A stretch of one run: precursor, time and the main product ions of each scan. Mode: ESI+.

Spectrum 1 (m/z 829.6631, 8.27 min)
| m/z | rel. int. |
|---|---|
| 184.073 | 75 |
| 185.076 | 13 |
| 186.077 | 4 |
| 640.602 | 12 |
| 652.598 | 11 |
| 764.593 | 24 |
| 770.481 | 6 |
| 776.592 | 21 |
| 811.690 | 6 |
| 823.663 | 100 |
| 824.671 | 8 |

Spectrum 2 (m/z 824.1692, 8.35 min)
| m/z | rel. int. |
|---|---|
| 184.072 | 10 |
| 640.598 | 71 |
| 641.601 | 39 |
| 764.594 | 100 |
| 765.593 | 90 |
| 822.002 | 6 |
| 824.176 | 4 |

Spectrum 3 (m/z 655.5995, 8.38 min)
| m/z | rel. int. |
|---|---|
| 59.064 | 14 |
| 264.267 | 4 |
| 265.257 | 4 |
| 283.282 | 4 |
| 301.296 | 5 |
| 355.290 | 8 |
| 381.291 | 7 |
| 382.300 | 6 |
| 410.324 | 4 |
| 411.345 | 3 |
| 438.362 | 4 |
| 439.377 | 4 |
| 440.376 | 6 |
| 550.492 | 10 |
| 578.528 | 4 |
| 619.627 | 4 |
| 637.632 | 40 |
| 655.591 | 100 |

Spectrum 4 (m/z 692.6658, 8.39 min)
| m/z | rel. int. |
|---|---|
| 59.062 | 7 |
| 88.112 | 3 |
| 262.245 | 3 |
| 264.259 | 3 |
| 280.262 | 5 |
| 298.268 | 6 |
| 341.299 | 5 |
| 343.310 | 8 |
| 389.317 | 3 |
| 454.434 | 9 |
| 577.520 | 19 |
| 577.541 | 9 |
| 593.577 | 3 |
| 630.603 | 8 |
| 657.585 | 4 |
| 674.634 | 11 |
| 675.577 | 29 |
| 692.660 | 100 |

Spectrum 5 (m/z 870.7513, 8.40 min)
| m/z | rel. int. |
|---|---|
| 184.072 | 23 |
| 670.623 | 14 |
| 685.600 | 7 |
| 751.569 | 7 |
| 783.585 | 29 |
| 794.683 | 29 |
| 810.603 | 10 |
| 810.630 | 17 |
| 810.672 | 23 |
| 811.545 | 8 |
| 811.564 | 8 |
| 812.586 | 10 |
| 812.618 | 15 |
| 812.669 | 13 |
| 814.677 | 26 |
| 852.719 | 7 |
| 853.636 | 8 |
| 870.748 | 100 |

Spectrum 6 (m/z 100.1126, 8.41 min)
| m/z | rel. int. |
|---|---|
| 55.058 | 85 |
| 58.068 | 6 |
| 59.065 | 6 |
| 83.087 | 65 |
| 100.114 | 100 |

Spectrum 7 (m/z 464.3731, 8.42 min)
| m/z | rel. int. |
|---|---|
| 74.098 | 100 |
| 171.135 | 5 |
| 413.817 | 14 |
| 429.362 | 10 |
| 447.125 | 18 |
| 464.370 | 84 |

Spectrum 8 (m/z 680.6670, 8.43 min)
| m/z | rel. int. |
|---|---|
| 59.063 | 12 |
| 264.271 | 1 |
| 381.300 | 2 |
| 383.317 | 3 |
| 435.349 | 1 |
| 463.376 | 2 |
| 491.413 | 1 |
| 495.264 | 1 |
| 519.444 | 1 |
| 547.468 | 1 |
| 551.328 | 2 |
| 604.604 | 4 |
| 607.391 | 3 |
| 622.620 | 1 |
| 662.643 | 1 |
| 663.453 | 11 |
| 670.615 | 1 |
| 680.664 | 100 |

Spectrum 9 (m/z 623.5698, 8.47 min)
| m/z | rel. int. |
|---|---|
| 236.237 | 7 |
| 237.241 | 4 |
| 264.269 | 20 |
| 265.272 | 16 |
| 587.595 | 11 |
| 605.605 | 100 |

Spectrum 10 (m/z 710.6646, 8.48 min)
| m/z | rel. int. |
|---|---|
| 59.068 | 5 |
| 88.113 | 100 |
| 89.116 | 12 |
| 254.239 | 6 |
| 264.271 | 4 |
| 265.262 | 7 |
| 409.319 | 7 |
| 604.607 | 13 |
| 605.600 | 75 |
| 623.614 | 39 |
| 623.635 | 7 |
| 631.631 | 7 |
| 633.622 | 18 |

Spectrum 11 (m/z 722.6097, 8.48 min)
| m/z | rel. int. |
|---|---|
| 236.239 | 6 |
| 264.269 | 7 |
| 265.273 | 5 |
| 319.226 | 9 |
| 369.349 | 100 |
| 587.591 | 5 |
| 604.611 | 8 |
| 605.605 | 54 |
| 607.556 | 7 |
| 622.617 | 4 |
| 623.617 | 16 |
| 631.617 | 5 |
| 649.640 | 6 |
| 687.572 | 11 |
| 722.600 | 60 |

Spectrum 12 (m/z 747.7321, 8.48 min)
| m/z | rel. int. |
|---|---|
| 264.267 | 17 |
| 612.604 | 6 |
| 630.614 | 100 |
| 648.626 | 29 |
| 747.734 | 26 |

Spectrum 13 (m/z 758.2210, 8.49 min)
| m/z | rel. int. |
|---|---|
| 147.065 | 2 |
| 184.072 | 4 |
| 207.031 | 2 |
| 221.084 | 4 |
| 267.000 | 1 |
| 281.051 | 16 |
| 295.100 | 1 |
| 326.965 | 1 |
| 341.017 | 8 |
| 355.071 | 5 |
| 415.034 | 5 |
| 429.087 | 9 |
| 503.105 | 13 |
| 758.219 | 100 |

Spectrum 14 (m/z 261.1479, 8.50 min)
| m/z | rel. int. |
|---|---|
| 88.110 | 24 |
| 98.976 | 100 |
| 99.978 | 68 |
| 123.077 | 11 |
| 139.999 | 61 |
| 141.011 | 6 |
| 158.997 | 64 |
| 159.033 | 19 |
| 160.004 | 19 |
| 160.037 | 42 |
| 200.055 | 7 |
| 201.050 | 7 |
| 243.151 | 16 |

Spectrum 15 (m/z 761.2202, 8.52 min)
| m/z | rel. int. |
|---|---|
| 184.073 | 19 |
| 281.050 | 7 |
| 282.052 | 5 |
| 283.048 | 5 |
| 341.017 | 3 |
| 342.016 | 3 |
| 343.018 | 3 |
| 356.071 | 3 |
| 357.065 | 2 |
| 415.048 | 3 |
| 418.028 | 3 |
| 429.091 | 2 |
| 431.095 | 4 |
| 504.112 | 2 |
| 505.099 | 6 |
| 506.105 | 9 |
| 616.172 | 2 |
| 761.218 | 100 |

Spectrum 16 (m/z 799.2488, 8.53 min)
| m/z | rel. int. |
|---|---|
| 59.062 | 11 |
| 184.072 | 59 |
| 391.288 | 8 |
| 392.273 | 5 |
| 392.295 | 9 |
| 599.491 | 6 |
| 654.599 | 5 |
| 723.504 | 6 |
| 758.571 | 9 |
| 759.561 | 15 |
| 760.580 | 49 |
| 778.602 | 15 |
| 779.584 | 3 |
| 781.564 | 8 |
| 781.628 | 9 |
| 782.564 | 22 |
| 782.588 | 12 |
| 799.253 | 100 |

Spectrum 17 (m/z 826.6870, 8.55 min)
| m/z | rel. int. |
|---|---|
| 184.072 | 33 |
| 646.653 | 6 |
| 654.615 | 13 |
| 778.607 | 29 |
| 808.699 | 16 |
| 815.700 | 100 |
| 816.704 | 8 |

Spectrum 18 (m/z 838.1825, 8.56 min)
| m/z | rel. int. |
|---|---|
| 654.616 | 69 |
| 655.618 | 47 |
| 778.607 | 100 |
| 779.611 | 92 |
| 838.181 | 23 |

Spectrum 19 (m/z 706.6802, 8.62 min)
| m/z | rel. int. |
|---|---|
| 59.063 | 10 |
| 184.073 | 4 |
| 367.336 | 2 |
| 385.346 | 6 |
| 409.330 | 8 |
| 411.347 | 3 |
| 463.380 | 2 |
| 465.393 | 6 |
| 489.393 | 7 |
| 491.414 | 2 |
| 517.423 | 3 |
| 519.442 | 14 |
| 547.474 | 2 |
| 601.515 | 2 |
| 630.613 | 3 |
| 671.572 | 2 |
| 689.570 | 4 |
| 706.681 | 100 |

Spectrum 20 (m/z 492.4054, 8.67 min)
| m/z | rel. int. |
|---|---|
| 100.114 | 6 |
| 101.114 | 5 |
| 102.128 | 100 |
| 307.109 | 11 |
| 363.173 | 22 |
| 419.235 | 11 |
| 475.297 | 18 |
| 492.404 | 38 |

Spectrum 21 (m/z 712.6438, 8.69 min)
| m/z | rel. int. |
|---|---|
| 59.063 | 1 |
| 74.098 | 23 |
| 88.114 | 10 |
| 109.104 | 1 |
| 243.210 | 3 |
| 295.225 | 3 |
| 369.348 | 8 |
| 369.360 | 22 |
| 383.366 | 1 |
| 461.360 | 1 |
| 609.150 | 1 |
| 621.384 | 5 |
| 625.616 | 4 |
| 625.640 | 4 |
| 645.566 | 1 |
| 695.604 | 1 |
| 712.643 | 100 |

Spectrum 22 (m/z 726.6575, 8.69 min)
| m/z | rel. int. |
|---|---|
| 88.113 | 20 |
| 336.130 | 1 |
| 357.204 | 1 |
| 369.352 | 3 |
| 427.389 | 1 |
| 439.377 | 1 |
| 467.405 | 4 |
| 495.439 | 3 |
| 523.472 | 2 |
| 543.493 | 2 |
| 620.624 | 1 |
| 624.649 | 2 |
| 667.480 | 3 |
| 668.623 | 2 |
| 685.439 | 3 |
| 709.604 | 2 |
| 709.627 | 2 |
| 726.650 | 100 |

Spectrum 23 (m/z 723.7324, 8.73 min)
| m/z | rel. int. |
|---|---|
| 59.063 | 43 |
| 88.113 | 24 |
| 355.193 | 3 |
| 369.351 | 39 |
| 370.356 | 53 |
| 551.327 | 5 |
| 606.621 | 6 |
| 608.563 | 10 |
| 618.618 | 20 |
| 624.628 | 11 |
| 636.617 | 7 |
| 663.455 | 5 |
| 664.455 | 4 |
| 674.664 | 3 |
| 688.563 | 6 |
| 688.599 | 4 |
| 706.521 | 10 |
| 723.733 | 100 |

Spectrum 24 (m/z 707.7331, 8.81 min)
| m/z | rel. int. |
|---|---|
| 59.066 | 19 |
| 88.113 | 69 |
| 184.068 | 43 |
| 338.278 | 15 |
| 408.327 | 11 |
| 411.348 | 16 |
| 464.376 | 23 |
| 491.414 | 36 |
| 493.415 | 24 |
| 494.436 | 24 |
| 519.442 | 24 |
| 520.420 | 12 |
| 524.471 | 37 |
| 620.646 | 13 |
| 630.532 | 64 |
| 644.644 | 48 |
| 672.579 | 62 |
| 707.725 | 100 |

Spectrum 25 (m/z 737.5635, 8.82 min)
| m/z | rel. int. |
|---|---|
| 88.113 | 6 |
| 264.273 | 1 |
| 431.284 | 2 |
| 579.525 | 1 |
| 620.635 | 10 |
| 632.638 | 6 |
| 638.645 | 25 |
| 650.642 | 4 |
| 702.576 | 2 |
| 720.577 | 4 |
| 737.568 | 100 |

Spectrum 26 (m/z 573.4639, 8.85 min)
| m/z | rel. int. |
|---|---|
| 59.064 | 34 |
| 109.105 | 3 |
| 313.277 | 3 |
| 405.243 | 3 |
| 573.470 | 100 |

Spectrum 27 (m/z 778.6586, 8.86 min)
| m/z | rel. int. |
|---|---|
| 88.113 | 21 |
| 193.019 | 4 |
| 221.047 | 21 |
| 473.329 | 35 |
| 491.335 | 9 |
| 519.440 | 14 |
| 547.450 | 5 |
| 547.485 | 6 |
| 575.502 | 59 |
| 627.528 | 5 |
| 672.616 | 16 |
| 725.614 | 17 |
| 743.619 | 100 |
| 760.647 | 9 |
| 761.625 | 16 |

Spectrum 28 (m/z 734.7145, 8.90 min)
| m/z | rel. int. |
|---|---|
| 184.073 | 11 |
| 261.221 | 6 |
| 437.362 | 14 |
| 439.377 | 48 |
| 463.373 | 6 |
| 489.390 | 5 |
| 491.406 | 4 |
| 517.424 | 100 |
| 519.438 | 6 |
| 545.458 | 8 |
| 573.489 | 5 |
| 633.633 | 9 |
| 699.590 | 6 |
| 717.599 | 14 |
| 734.707 | 10 |

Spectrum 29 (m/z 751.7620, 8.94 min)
| m/z | rel. int. |
|---|---|
| 88.114 | 10 |
| 101.109 | 3 |
| 102.129 | 30 |
| 264.267 | 6 |
| 265.273 | 2 |
| 632.612 | 2 |
| 632.633 | 7 |
| 633.638 | 7 |
| 634.641 | 17 |
| 639.489 | 9 |
| 646.640 | 2 |
| 650.655 | 7 |
| 651.639 | 4 |
| 652.661 | 10 |
| 694.354 | 2 |
| 710.383 | 41 |
| 711.369 | 5 |
| 751.766 | 100 |

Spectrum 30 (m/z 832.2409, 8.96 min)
| m/z | rel. int. |
|---|---|
| 184.072 | 3 |
| 207.033 | 1 |
| 221.084 | 4 |
| 266.998 | 1 |
| 281.051 | 6 |
| 295.102 | 1 |
| 341.020 | 2 |
| 355.069 | 20 |
| 400.985 | 1 |
| 415.033 | 2 |
| 429.089 | 3 |
| 503.105 | 4 |
| 575.502 | 1 |
| 577.127 | 2 |
| 649.518 | 2 |
| 773.508 | 3 |
| 832.238 | 100 |

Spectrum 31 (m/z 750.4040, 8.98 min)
| m/z | rel. int. |
|---|---|
| 617.182 | 4 |
| 709.381 | 100 |
| 750.407 | 16 |

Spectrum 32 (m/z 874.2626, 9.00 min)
| m/z | rel. int. |
|---|---|
| 184.074 | 17 |
| 691.599 | 5 |
| 786.602 | 33 |
| 787.606 | 100 |
| 815.592 | 20 |
| 815.696 | 7 |
| 816.652 | 4 |
| 816.712 | 9 |
| 874.264 | 30 |

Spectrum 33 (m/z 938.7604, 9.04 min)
| m/z | rel. int. |
|---|---|
| 575.505 | 6 |
| 576.513 | 3 |
| 577.509 | 4 |
| 599.496 | 4 |
| 601.519 | 17 |
| 621.485 | 2 |
| 623.496 | 4 |
| 647.505 | 2 |
| 851.666 | 8 |
| 880.711 | 7 |
| 880.732 | 3 |
| 903.745 | 51 |
| 920.771 | 3 |
| 921.750 | 7 |
| 938.766 | 100 |

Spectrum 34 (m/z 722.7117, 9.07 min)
| m/z | rel. int. |
|---|---|
| 59.063 | 8 |
| 423.342 | 4 |
| 449.356 | 3 |
| 465.392 | 2 |
| 481.420 | 2 |
| 493.428 | 2 |
| 507.437 | 2 |
| 521.458 | 4 |
| 522.525 | 5 |
| 540.539 | 2 |
| 575.514 | 2 |
| 581.541 | 3 |
| 607.562 | 4 |
| 646.655 | 2 |
| 689.566 | 2 |
| 704.686 | 8 |
| 705.638 | 2 |
| 722.711 | 100 |

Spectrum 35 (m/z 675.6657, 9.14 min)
| m/z | rel. int. |
|---|---|
| 360.352 | 35 |
| 640.628 | 100 |
| 675.663 | 20 |

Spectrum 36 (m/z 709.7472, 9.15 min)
| m/z | rel. int. |
|---|---|
| 59.066 | 11 |
| 88.113 | 20 |
| 177.088 | 9 |
| 339.292 | 12 |
| 340.293 | 11 |
| 369.355 | 25 |
| 370.359 | 76 |
| 371.362 | 86 |
| 372.365 | 40 |
| 429.373 | 65 |
| 465.393 | 13 |
| 468.407 | 13 |
| 660.621 | 23 |
| 664.654 | 9 |
| 674.596 | 100 |
| 674.744 | 10 |
| 691.618 | 9 |
| 709.750 | 40 |

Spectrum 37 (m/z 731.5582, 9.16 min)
| m/z | rel. int. |
|---|---|
| 74.098 | 20 |
| 88.113 | 6 |
| 184.072 | 100 |
| 339.297 | 5 |
| 341.272 | 4 |
| 368.341 | 6 |
| 369.352 | 26 |
| 370.358 | 21 |
| 696.564 | 7 |
| 696.580 | 5 |
| 713.590 | 15 |
| 714.592 | 5 |
| 714.620 | 4 |

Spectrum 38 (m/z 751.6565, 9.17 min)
| m/z | rel. int. |
|---|---|
| 59.063 | 13 |
| 88.114 | 6 |
| 89.117 | 1 |
| 343.157 | 1 |
| 360.187 | 1 |
| 361.267 | 1 |
| 471.376 | 1 |
| 646.653 | 1 |
| 652.667 | 1 |
| 710.383 | 3 |
| 716.686 | 1 |
| 734.659 | 1 |
| 751.654 | 100 |

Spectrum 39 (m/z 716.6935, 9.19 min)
| m/z | rel. int. |
|---|---|
| 59.063 | 23 |
| 716.691 | 100 |

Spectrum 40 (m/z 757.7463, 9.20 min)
| m/z | rel. int. |
|---|---|
| 83.087 | 2 |
| 100.113 | 30 |
| 337.241 | 4 |
| 338.243 | 4 |
| 696.591 | 1 |
| 697.586 | 12 |
| 757.744 | 100 |

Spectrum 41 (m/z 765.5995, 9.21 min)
| m/z | rel. int. |
|---|---|
| 100.117 | 1 |
| 107.967 | 1 |
| 184.072 | 1 |
| 466.396 | 1 |
| 468.405 | 1 |
| 580.521 | 3 |
| 580.553 | 2 |
| 624.516 | 2 |
| 664.655 | 2 |
| 680.618 | 23 |
| 683.617 | 6 |
| 703.604 | 6 |
| 765.593 | 100 |

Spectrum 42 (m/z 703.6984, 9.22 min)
| m/z | rel. int. |
|---|---|
| 184.073 | 26 |
| 360.352 | 1 |
| 591.485 | 2 |
| 640.625 | 2 |
| 703.696 | 100 |

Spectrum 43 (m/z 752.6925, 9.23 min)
| m/z | rel. int. |
|---|---|
| 59.063 | 1 |
| 74.099 | 1 |
| 88.114 | 16 |
| 361.270 | 3 |
| 385.283 | 1 |
| 392.292 | 2 |
| 611.536 | 1 |
| 717.695 | 1 |
| 752.686 | 100 |

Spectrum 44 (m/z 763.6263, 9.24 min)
| m/z | rel. int. |
|---|---|
| 184.073 | 15 |
| 463.379 | 7 |
| 464.385 | 12 |
| 465.395 | 48 |
| 466.398 | 75 |
| 468.415 | 8 |
| 491.412 | 25 |
| 492.414 | 45 |
| 518.429 | 9 |
| 519.441 | 13 |
| 520.445 | 25 |
| 545.458 | 14 |
| 546.458 | 40 |
| 573.489 | 17 |
| 574.492 | 60 |
| 602.525 | 17 |
| 681.623 | 100 |
| 746.638 | 20 |

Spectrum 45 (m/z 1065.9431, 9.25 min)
| m/z | rel. int. |
|---|---|
| 149.023 | 11 |
| 279.158 | 7 |
| 360.353 | 4 |
| 391.285 | 100 |
| 640.629 | 81 |
| 658.637 | 5 |
| 675.667 | 26 |
| 1065.943 | 26 |

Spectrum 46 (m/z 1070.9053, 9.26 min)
| m/z | rel. int. |
|---|---|
| 413.267 | 96 |
| 663.459 | 5 |
| 680.621 | 100 |

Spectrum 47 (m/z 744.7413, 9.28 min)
| m/z | rel. int. |
|---|---|
| 88.113 | 31 |
| 116.148 | 6 |
| 181.086 | 8 |
| 184.073 | 72 |
| 370.338 | 8 |
| 397.369 | 6 |
| 603.520 | 20 |
| 603.541 | 100 |
| 629.550 | 49 |
| 659.640 | 14 |
| 685.598 | 11 |
| 727.665 | 8 |
| 744.744 | 13 |

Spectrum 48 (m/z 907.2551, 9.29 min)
| m/z | rel. int. |
|---|---|
| 184.072 | 8 |
| 221.082 | 2 |
| 222.086 | 1 |
| 281.049 | 3 |
| 282.051 | 1 |
| 341.018 | 3 |
| 342.020 | 2 |
| 355.069 | 7 |
| 356.068 | 5 |
| 429.089 | 8 |
| 430.091 | 7 |
| 503.106 | 1 |
| 599.510 | 1 |
| 652.151 | 1 |
| 874.199 | 1 |
| 890.236 | 2 |
| 890.697 | 1 |
| 907.256 | 100 |

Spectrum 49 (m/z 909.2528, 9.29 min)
| m/z | rel. int. |
|---|---|
| 184.071 | 2 |
| 355.072 | 5 |
| 356.072 | 4 |
| 357.065 | 4 |
| 429.090 | 3 |
| 430.088 | 4 |
| 431.089 | 5 |
| 432.083 | 5 |
| 597.486 | 31 |
| 598.492 | 29 |
| 599.505 | 27 |
| 600.507 | 28 |
| 611.466 | 2 |
| 612.467 | 2 |
| 891.696 | 4 |
| 891.726 | 2 |
| 892.707 | 18 |
| 909.255 | 100 |

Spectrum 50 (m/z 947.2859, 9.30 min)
| m/z | rel. int. |
|---|---|
| 59.062 | 4 |
| 102.131 | 1 |
| 184.072 | 1 |
| 503.372 | 1 |
| 616.505 | 1 |
| 769.616 | 1 |
| 782.554 | 1 |
| 817.639 | 1 |
| 862.506 | 1 |
| 862.609 | 2 |
| 865.708 | 2 |
| 880.490 | 1 |
| 885.639 | 2 |
| 887.530 | 1 |
| 887.564 | 1 |
| 887.601 | 1 |
| 947.285 | 100 |

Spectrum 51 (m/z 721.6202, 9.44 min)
| m/z | rel. int. |
|---|---|
| 59.065 | 5 |
| 184.074 | 6 |
| 369.352 | 1 |
| 439.382 | 7 |
| 451.217 | 3 |
| 467.406 | 1 |
| 493.419 | 2 |
| 521.458 | 9 |
| 549.494 | 1 |
| 579.529 | 2 |
| 580.527 | 3 |
| 580.543 | 10 |
| 606.563 | 4 |
| 704.684 | 1 |
| 704.724 | 2 |
| 721.616 | 100 |

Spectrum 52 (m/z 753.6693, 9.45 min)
| m/z | rel. int. |
|---|---|
| 59.063 | 15 |
| 88.113 | 1 |
| 570.523 | 1 |
| 694.510 | 2 |
| 736.653 | 1 |
| 751.256 | 1 |
| 753.668 | 100 |

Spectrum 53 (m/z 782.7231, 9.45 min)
| m/z | rel. int. |
|---|---|
| 88.114 | 27 |
| 184.073 | 27 |
| 495.445 | 2 |
| 523.470 | 3 |
| 551.504 | 5 |
| 565.520 | 1 |
| 579.532 | 3 |
| 599.496 | 2 |
| 723.488 | 5 |
| 765.699 | 10 |
| 782.717 | 100 |

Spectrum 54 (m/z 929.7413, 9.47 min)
| m/z | rel. int. |
|---|---|
| 59.064 | 21 |
| 88.114 | 37 |
| 618.521 | 31 |
| 743.615 | 67 |
| 818.514 | 29 |
| 832.541 | 32 |
| 844.617 | 15 |
| 844.653 | 23 |
| 844.685 | 15 |
| 856.679 | 22 |
| 856.715 | 18 |
| 864.604 | 25 |
| 869.641 | 100 |
| 870.645 | 75 |
| 894.633 | 27 |
| 894.747 | 25 |
| 912.732 | 16 |
| 912.751 | 29 |

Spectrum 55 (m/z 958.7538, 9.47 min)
| m/z | rel. int. |
|---|---|
| 88.112 | 57 |
| 605.544 | 50 |
| 623.504 | 95 |
| 647.488 | 23 |
| 647.516 | 29 |
| 649.524 | 100 |
| 744.619 | 49 |
| 821.488 | 35 |
| 851.513 | 49 |
| 851.542 | 39 |
| 856.733 | 20 |
| 857.737 | 39 |
| 871.695 | 26 |
| 881.556 | 67 |
| 898.564 | 47 |
| 914.692 | 20 |
| 941.657 | 41 |
| 941.789 | 69 |

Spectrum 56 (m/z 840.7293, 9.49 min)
| m/z | rel. int. |
|---|---|
| 261.224 | 7 |
| 337.274 | 9 |
| 517.425 | 14 |
| 519.440 | 36 |
| 543.440 | 91 |
| 545.456 | 100 |
| 547.470 | 6 |
| 569.457 | 9 |
| 571.469 | 7 |
| 573.483 | 7 |
| 595.472 | 41 |
| 597.488 | 41 |
| 599.503 | 98 |
| 601.519 | 10 |
| 623.503 | 27 |
| 625.519 | 6 |
| 805.670 | 10 |
| 823.680 | 88 |

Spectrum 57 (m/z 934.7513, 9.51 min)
| m/z | rel. int. |
|---|---|
| 88.113 | 5 |
| 337.272 | 3 |
| 339.290 | 2 |
| 613.482 | 6 |
| 621.487 | 2 |
| 623.503 | 35 |
| 625.518 | 18 |
| 647.505 | 2 |
| 917.720 | 14 |
| 934.757 | 100 |

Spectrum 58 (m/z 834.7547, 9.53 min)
| m/z | rel. int. |
|---|---|
| 88.114 | 42 |
| 521.454 | 3 |
| 547.469 | 3 |
| 549.487 | 3 |
| 575.502 | 16 |
| 577.517 | 2 |
| 603.532 | 4 |
| 834.748 | 100 |

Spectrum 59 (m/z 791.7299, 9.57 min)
| m/z | rel. int. |
|---|---|
| 263.237 | 4 |
| 491.410 | 33 |
| 492.413 | 58 |
| 493.426 | 64 |
| 494.428 | 100 |
| 496.445 | 4 |
| 518.428 | 4 |
| 519.441 | 29 |
| 520.444 | 56 |
| 546.459 | 11 |
| 548.475 | 6 |
| 573.488 | 21 |
| 574.491 | 67 |
| 576.506 | 4 |
| 601.519 | 22 |
| 602.522 | 74 |
| 756.656 | 5 |
| 774.667 | 28 |

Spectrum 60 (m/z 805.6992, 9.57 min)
| m/z | rel. int. |
|---|---|
| 59.063 | 10 |
| 184.074 | 2 |
| 493.434 | 1 |
| 494.447 | 1 |
| 506.421 | 1 |
| 520.442 | 1 |
| 601.513 | 1 |
| 602.531 | 1 |
| 622.483 | 2 |
| 718.578 | 1 |
| 746.485 | 2 |
| 787.763 | 2 |
| 805.698 | 100 |

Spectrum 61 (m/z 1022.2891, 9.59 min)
| m/z | rel. int. |
|---|---|
| 59.064 | 6 |
| 766.577 | 6 |
| 821.659 | 3 |
| 846.668 | 5 |
| 846.693 | 8 |
| 1004.853 | 6 |
| 1022.297 | 100 |

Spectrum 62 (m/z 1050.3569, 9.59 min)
| m/z | rel. int. |
|---|---|
| 88.112 | 56 |
| 184.069 | 8 |
| 997.647 | 9 |
| 1015.871 | 14 |
| 1032.870 | 14 |
| 1050.362 | 100 |

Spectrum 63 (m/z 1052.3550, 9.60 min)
| m/z | rel. int. |
|---|---|
| 88.115 | 27 |
| 184.077 | 5 |
| 796.678 | 3 |
| 845.669 | 3 |
| 1052.366 | 100 |

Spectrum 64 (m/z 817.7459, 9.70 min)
| m/z | rel. int. |
|---|---|
| 517.425 | 20 |
| 518.428 | 39 |
| 519.440 | 32 |
| 520.443 | 55 |
| 521.454 | 22 |
| 522.459 | 47 |
| 544.442 | 26 |
| 546.459 | 21 |
| 572.473 | 15 |
| 573.488 | 13 |
| 574.489 | 32 |
| 575.503 | 42 |
| 576.506 | 100 |
| 599.504 | 14 |
| 600.506 | 40 |
| 601.517 | 16 |
| 602.522 | 42 |
| 800.683 | 52 |

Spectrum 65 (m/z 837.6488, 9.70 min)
| m/z | rel. int. |
|---|---|
| 88.113 | 6 |
| 89.116 | 1 |
| 184.073 | 1 |
| 522.469 | 1 |
| 538.465 | 2 |
| 549.480 | 2 |
| 550.490 | 3 |
| 577.517 | 4 |
| 578.522 | 11 |
| 652.549 | 1 |
| 654.614 | 5 |
| 777.585 | 1 |
| 778.606 | 8 |
| 834.985 | 1 |
| 835.083 | 1 |
| 837.652 | 100 |

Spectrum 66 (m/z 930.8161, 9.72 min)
| m/z | rel. int. |
|---|---|
| 88.113 | 18 |
| 184.074 | 11 |
| 485.362 | 21 |
| 585.490 | 17 |
| 609.486 | 7 |
| 617.506 | 7 |
| 631.534 | 9 |
| 819.494 | 8 |
| 845.656 | 17 |
| 848.675 | 100 |
| 849.549 | 7 |
| 871.650 | 9 |
| 872.678 | 30 |
| 895.658 | 7 |
| 895.761 | 11 |
| 898.761 | 15 |
| 913.736 | 11 |
| 913.783 | 18 |

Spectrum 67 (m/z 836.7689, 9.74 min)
| m/z | rel. int. |
|---|---|
| 88.114 | 48 |
| 549.487 | 7 |
| 577.518 | 29 |
| 836.763 | 100 |

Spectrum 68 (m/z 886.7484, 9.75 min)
| m/z | rel. int. |
|---|---|
| 88.113 | 10 |
| 575.503 | 58 |
| 577.519 | 55 |
| 599.500 | 5 |
| 613.484 | 4 |
| 869.722 | 20 |
| 886.756 | 100 |

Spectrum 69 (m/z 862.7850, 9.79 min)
| m/z | rel. int. |
|---|---|
| 88.113 | 39 |
| 549.485 | 5 |
| 575.502 | 21 |
| 577.517 | 4 |
| 603.532 | 15 |
| 845.722 | 2 |
| 862.779 | 100 |

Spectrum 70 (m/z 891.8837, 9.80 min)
| m/z | rel. int. |
|---|---|
| 88.115 | 24 |
| 116.144 | 77 |
| 117.104 | 19 |
| 117.147 | 12 |
| 577.512 | 14 |
| 578.522 | 10 |
| 591.482 | 19 |
| 602.517 | 14 |
| 603.505 | 11 |
| 604.530 | 27 |
| 605.554 | 10 |
| 617.514 | 17 |
| 618.513 | 18 |
| 804.670 | 24 |
| 831.657 | 12 |
| 873.696 | 23 |
| 874.748 | 52 |
| 891.877 | 100 |

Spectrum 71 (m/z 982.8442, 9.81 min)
| m/z | rel. int. |
|---|---|
| 88.113 | 6 |
| 291.227 | 1 |
| 503.108 | 1 |
| 599.500 | 1 |
| 797.683 | 1 |
| 824.671 | 3 |
| 881.679 | 1 |
| 881.716 | 4 |
| 897.669 | 4 |
| 897.702 | 7 |
| 900.715 | 21 |
| 924.727 | 6 |
| 950.783 | 5 |
| 965.719 | 6 |
| 982.838 | 100 |

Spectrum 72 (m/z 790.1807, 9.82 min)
| m/z | rel. int. |
|---|---|
| 184.073 | 84 |
| 313.274 | 19 |
| 491.423 | 22 |
| 493.431 | 24 |
| 495.437 | 61 |
| 517.429 | 94 |
| 519.429 | 55 |
| 545.444 | 26 |
| 547.462 | 15 |
| 549.481 | 89 |
| 551.483 | 60 |
| 551.503 | 53 |
| 575.510 | 16 |
| 577.506 | 29 |
| 601.514 | 22 |
| 605.549 | 100 |
| 703.535 | 23 |
| 773.654 | 24 |

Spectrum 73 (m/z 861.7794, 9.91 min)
| m/z | rel. int. |
|---|---|
| 59.063 | 33 |
| 88.114 | 10 |
| 184.071 | 17 |
| 250.190 | 5 |
| 370.356 | 5 |
| 549.493 | 13 |
| 578.528 | 10 |
| 581.471 | 8 |
| 588.476 | 9 |
| 710.666 | 6 |
| 760.578 | 100 |
| 774.608 | 17 |
| 788.605 | 12 |
| 788.660 | 6 |
| 826.789 | 8 |
| 844.711 | 49 |
| 844.838 | 8 |
| 846.544 | 6 |

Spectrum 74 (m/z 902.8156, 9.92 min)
| m/z | rel. int. |
|---|---|
| 74.098 | 2 |
| 100.114 | 2 |
| 102.129 | 18 |
| 573.488 | 3 |
| 575.494 | 2 |
| 577.512 | 1 |
| 599.497 | 2 |
| 601.520 | 2 |
| 602.530 | 1 |
| 603.533 | 2 |
| 605.468 | 1 |
| 629.487 | 1 |
| 787.610 | 1 |
| 815.697 | 5 |
| 843.626 | 1 |
| 885.702 | 4 |
| 885.793 | 1 |
| 902.809 | 100 |

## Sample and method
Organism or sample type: Homo sapiens
Method: positive mode
Clinical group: Sudden Infant Death Syndrome
Material: postmortem serum
Data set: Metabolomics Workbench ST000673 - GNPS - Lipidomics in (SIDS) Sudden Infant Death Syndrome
